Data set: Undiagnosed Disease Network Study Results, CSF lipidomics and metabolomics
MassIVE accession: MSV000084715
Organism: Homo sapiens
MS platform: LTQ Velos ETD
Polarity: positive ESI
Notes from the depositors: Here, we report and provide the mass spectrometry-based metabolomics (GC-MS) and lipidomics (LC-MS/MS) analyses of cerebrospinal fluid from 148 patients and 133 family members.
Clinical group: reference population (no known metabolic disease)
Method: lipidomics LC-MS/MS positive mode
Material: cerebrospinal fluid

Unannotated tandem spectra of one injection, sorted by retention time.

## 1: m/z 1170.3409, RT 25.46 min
Small peaks, up to 15%: 1109.638 / 1113.002 / 1118.598 / 1001.542 / 1127.150 / 1085.513 / 1137.069 / 1116.633 / 1129.917 / 1115.622 / 1134.400 / 262.849 / 1159.135 / 1123.882 / 645.609 / 858.812 / 387.106 / 1139.604 / 1098.658 / 1102.492 / 918.575 / 923.994
Mid-size peaks, 15 to 50%: 1114.704 / 1113.737 / 1111.986 / 1153.547 / 519.311 / 1135.758 / 544.023 / 965.820 / 1151.151 / 1121.106 / 1079.604 / 785.492 / 1110.806
Big peaks, over 50%: 1152.800

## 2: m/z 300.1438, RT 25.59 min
Small peaks, up to 15%: 181.837 / 168.091 / 237.042 / 150.146 / 239.042 / 230.272 / 160.994 / 199.018 / 225.074 / 270.164 / 91.035
Mid-size peaks, 15 to 50%: 245.209 / 284.079
Big peaks, over 50%: 283.283

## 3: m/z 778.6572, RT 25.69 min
Small peaks, up to 15%: 393.305 / 731.668 / 392.248 / 394.288 / 390.267
Mid-size peaks, 15 to 50%: 761.615 / 760.676
Big peaks, over 50%: 743.599

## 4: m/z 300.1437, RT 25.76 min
Small peaks, up to 15%: 244.065 / 167.138 / 146.040
Mid-size peaks, 15 to 50%: 170.938 / 240.020 / 258.016 / 187.096 / 164.136 / 255.292
Big peaks, over 50%: 282.210 / 283.213

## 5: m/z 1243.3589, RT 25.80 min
Small peaks, up to 15%: 1208.819 / 783.561 / 1202.170 / 719.369 / 1211.911 / 632.441 / 1111.850 / 1200.899 / 1232.318 / 1208.020 / 1210.742 / 915.805 / 1224.965 / 1110.030 / 1112.927 / 1165.997 / 1128.251 / 920.696 / 1059.161 / 1044.548 / 818.462 / 954.640 / 1205.648 / 1110.807 / 1159.414 / 716.815 / 1213.730 / 1212.806
Mid-size peaks, 15 to 50%: 1186.850
Big peaks, over 50%: 1225.837 / 1226.962

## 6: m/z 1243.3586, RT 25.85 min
Small peaks, up to 15%: 1183.337 / 1111.046 / 1204.753 / 1111.830 / 1185.139 / 1206.832 / 1207.667 / 1186.047 / 1198.912 / 895.691 / 1110.436 / 1212.857
Big peaks, over 50%: 1224.872 / 1225.827

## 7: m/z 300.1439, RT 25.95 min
Small peaks, up to 15%: 264.162 / 213.128 / 258.220 / 245.168
Mid-size peaks, 15 to 50%: 240.090 / 207.093 / 265.103 / 206.060
Big peaks, over 50%: 283.209 / 259.193 / 282.177 / 198.961 / 198.152

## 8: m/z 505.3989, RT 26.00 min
Small peaks, up to 15%: 269.012 / 444.988 / 467.978 / 448.533 / 417.369 / 497.435 / 459.343 / 189.191 / 410.411 / 281.147 / 461.852 / 222.977 / 424.349 / 284.959 / 416.334 / 475.569 / 252.168 / 375.206 / 387.293 / 373.020 / 429.333 / 368.025 / 365.353 / 131.985 / 270.868
Mid-size peaks, 15 to 50%: 488.219 / 469.375 / 393.163 / 266.917 / 463.200 / 446.235 / 447.259
Big peaks, over 50%: 252.969 / 496.749 / 449.271 / 487.320

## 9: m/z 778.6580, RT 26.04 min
Small peaks, up to 15%: 760.639 / 392.263 / 731.624
Mid-size peaks, 15 to 50%: 761.594
Big peaks, over 50%: 743.551

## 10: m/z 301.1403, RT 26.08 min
Small peaks, up to 15%: 301.200 / 301.027 / 300.995
Big peaks, over 50%: 301.145

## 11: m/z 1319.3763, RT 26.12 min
Small peaks, up to 15%: 774.682 / 685.485 / 1219.187 / 1095.199 / 839.540 / 1275.821
Mid-size peaks, 15 to 50%: 1283.088 / 1302.930 / 751.757 / 960.893 / 1018.269 / 1264.996 / 1266.637 / 1273.674 / 1040.372 / 818.460 / 1261.956 / 722.383 / 1262.785 / 1291.807 / 1000.525 / 1258.612 / 609.382 / 1277.487 / 925.759 / 1243.474 / 1260.161 / 1203.391 / 1140.743
Big peaks, over 50%: 1270.563 / 1300.875 / 1302.174

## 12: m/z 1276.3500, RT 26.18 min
Small peaks, up to 15%: 1258.047 / 266.920 / 415.078 / 577.049 / 326.964 / 369.136 / 299.159 / 1223.141 / 295.140 / 265.055 / 1242.338 / 1225.965
Mid-size peaks, 15 to 50%: 280.988 / 1259.143 / 340.977 / 325.047 / 1241.090
Big peaks, over 50%: 355.029 / 429.106 / 503.086

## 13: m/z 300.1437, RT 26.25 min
Small peaks, up to 15%: 242.050 / 192.127 / 228.167 / 273.209 / 142.153
Mid-size peaks, 15 to 50%: 245.156 / 215.929 / 188.170 / 267.094 / 217.179 / 240.886 / 259.144
Big peaks, over 50%: 283.254 / 282.165

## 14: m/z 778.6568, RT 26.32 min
Small peaks, up to 15%: 519.442 / 95.085 / 535.460 / 452.378 / 371.144 / 123.116 / 209.248 / 332.857 / 761.224 / 278.273 / 676.930 / 399.236 / 302.295
Mid-size peaks, 15 to 50%: 171.120 / 507.441
Big peaks, over 50%: 184.073

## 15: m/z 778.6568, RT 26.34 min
Small peaks, up to 15%: 507.406 / 535.437 / 731.561 / 521.412 / 519.591 / 762.830
Mid-size peaks, 15 to 50%: 761.596 / 760.654
Big peaks, over 50%: 743.575

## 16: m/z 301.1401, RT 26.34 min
Small peaks, up to 15%: 301.200 / 300.996 / 301.249 / 301.280
Big peaks, over 50%: 301.145

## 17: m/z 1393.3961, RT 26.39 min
Small peaks, up to 15%: 1376.920 / 946.608 / 1298.342 / 1287.470 / 1357.592 / 1303.465 / 1304.174 / 1372.461 / 1072.507 / 1335.882 / 1276.890 / 1278.291 / 1334.911 / 1251.154 / 1060.143
Mid-size peaks, 15 to 50%: 1350.993 / 1374.255 / 1373.279 / 1061.945 / 1358.319 / 1324.631 / 794.607 / 1337.035 / 1353.751 / 1315.710 / 1228.473
Big peaks, over 50%: 1375.988 / 1375.118 / 1328.220

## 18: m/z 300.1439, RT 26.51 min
Small peaks, up to 15%: 241.271 / 121.068 / 258.733 / 167.082 / 242.255 / 213.997 / 265.242 / 211.231
Mid-size peaks, 15 to 50%: 240.068 / 264.061 / 205.144 / 271.252 / 168.153 / 245.190
Big peaks, over 50%: 283.324 / 282.121

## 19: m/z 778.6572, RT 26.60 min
Small peaks, up to 15%: 392.278 / 393.338 / 731.594 / 394.338
Mid-size peaks, 15 to 50%: 778.650 / 761.595 / 760.670
Big peaks, over 50%: 743.576

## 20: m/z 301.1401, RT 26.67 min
Small peaks, up to 15%: 241.160 / 257.122 / 175.138 / 150.115 / 255.184 / 219.185 / 266.162 / 165.214 / 167.860 / 259.139 / 80.992 / 290.051 / 267.097 / 195.213 / 239.203
Mid-size peaks, 15 to 50%: 283.216 / 245.145 / 282.252
Big peaks, over 50%: 240.250

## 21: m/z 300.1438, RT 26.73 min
Small peaks, up to 15%: 157.163 / 272.028 / 270.098 / 198.016 / 264.293 / 226.997 / 291.959 / 168.074 / 187.231
Mid-size peaks, 15 to 50%: 171.100 / 244.151 / 135.065 / 257.911 / 194.087 / 283.734 / 239.962
Big peaks, over 50%: 282.997 / 241.217 / 282.273

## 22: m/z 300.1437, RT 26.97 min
Small peaks, up to 15%: 206.121 / 131.983 / 98.991 / 90.081 / 264.224 / 268.148 / 202.141 / 130.124
Mid-size peaks, 15 to 50%: 282.221 / 245.173 / 210.162 / 213.101 / 252.209 / 239.810 / 153.953
Big peaks, over 50%: 283.260

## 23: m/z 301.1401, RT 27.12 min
Small peaks, up to 15%: 283.117 / 245.182 / 242.064 / 257.918 / 227.155 / 247.251 / 223.165 / 174.900
Mid-size peaks, 15 to 50%: 240.305
Big peaks, over 50%: 301.139

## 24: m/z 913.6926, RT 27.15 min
Small peaks, up to 15%: 826.617 / 861.636 / 401.819 / 423.862 / 112.000 / 337.088
Mid-size peaks, 15 to 50%: 369.352 / 487.298
Big peaks, over 50%: 431.234 / 375.172

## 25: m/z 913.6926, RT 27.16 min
Big peaks, over 50%: 545.256

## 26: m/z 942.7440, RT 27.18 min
Small peaks, up to 15%: 678.096 / 884.835 / 291.233 / 475.140 / 120.883 / 396.051 / 273.195 / 254.910 / 123.968 / 735.833 / 122.841 / 302.972
Mid-size peaks, 15 to 50%: 896.647 / 487.297
Big peaks, over 50%: 375.172 / 431.235

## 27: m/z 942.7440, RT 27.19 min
Small peaks, up to 15%: 487.241 / 924.999
Big peaks, over 50%: 574.334

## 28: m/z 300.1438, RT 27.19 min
Small peaks, up to 15%: 241.007 / 245.104
Mid-size peaks, 15 to 50%: 200.130 / 195.153 / 156.163
Big peaks, over 50%: 283.340

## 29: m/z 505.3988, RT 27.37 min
Small peaks, up to 15%: 267.050 / 268.984 / 447.282 / 469.121 / 283.123 / 497.356 / 448.302 / 445.300 / 417.162 / 387.120 / 407.399 / 271.059 / 254.025 / 446.383 / 399.453 / 492.070 / 443.273 / 337.290 / 237.229 / 462.445
Mid-size peaks, 15 to 50%: 487.402 / 496.711 / 488.364
Big peaks, over 50%: 252.996 / 505.397

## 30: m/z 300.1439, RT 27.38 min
Small peaks, up to 15%: 172.081 / 209.976 / 66.936 / 188.093 / 284.178 / 200.229 / 112.067 / 109.119
Mid-size peaks, 15 to 50%: 245.133 / 242.132 / 168.190 / 171.160 / 264.294 / 281.106 / 203.054 / 180.032 / 237.126
Big peaks, over 50%: 282.161 / 283.280 / 240.068 / 209.239
